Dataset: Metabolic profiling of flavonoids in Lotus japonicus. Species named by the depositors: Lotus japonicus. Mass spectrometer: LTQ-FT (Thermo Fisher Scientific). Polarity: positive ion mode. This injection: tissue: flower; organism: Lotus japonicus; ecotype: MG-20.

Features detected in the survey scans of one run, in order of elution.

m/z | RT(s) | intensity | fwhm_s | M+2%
273.095 | 874 | 3.7e4 | 4 | -
671.204 | 875 | 8.9e4 | 7 | -
786.307 | 875 | 4.8e4 | 7 | -
321.100 | 875 | 2.9e4 | 7 | -
666.249 | 876 | 8.3e4 | 9 | -
388.198 | 877 | 9.9e4 | 12 | -
344.245 | 877 | 7.9e4 | 10 | -
273.096 | 881 | 5.2e4 | 8 | -
480.986 | 882 | 2.5e4 | 45 | -
266.234 | 883 | 1.5e5 | 14 | -
273.096 | 887 | 7.2e4 | 12 | -
250.210 | 887 | 4.0e4 | 15 | -
268.140 | 887 | 3.7e4 | 14 | -
322.098 | 887 | 3.5e4 | 6 | -
272.192 | 890 | 3.2e4 | 24 | -
321.602 | 893 | 1.5e5 | 13 | -
252.218 | 894 | 6.2e4 | 29 | -
322.098 | 894 | 5.6e4 | 16 | -
523.202 | 896 | 5.3e4 | 26 | -
272.193 | 896 | 2.7e4 | 7 | -
273.095 | 898 | 7.1e4 | 6 | -
268.140 | 898 | 4.7e4 | 11 | -
295.268 | 899 | 4.1e4 | 15 | -
275.111 | 901 | 3.8e4 | 6 | -
321.096 | 901 | 3.5e4 | 14 | -
270.156 | 903 | 5.6e4 | 5 | -
322.098 | 905 | 9.2e4 | 9 | -
284.100 | 906 | 5.1e4 | 4 | -
448.165 | 906 | 2.9e4 | 5 | -
270.156 | 907 | 1.4e5 | 4 | -
816.989 | 907 | 5.3e4 | 21 | 49
503.236 | 908 | 7.8e4 | 9 | 24
527.233 | 909 | 1.5e5 | 6 | -
253.129 | 909 | 1.2e5 | 8 | -
525.218 | 909 | 9.7e4 | 9 | -
814.992 | 909 | 4.5e4 | 42 | -
664.233 | 909 | 3.2e4 | 16 | -
698.276 | 909 | 2.8e4 | 7 | -
272.103 | 909 | 2.6e4 | 7 | -
699.284 | 910 | 5.1e4 | 8 | -
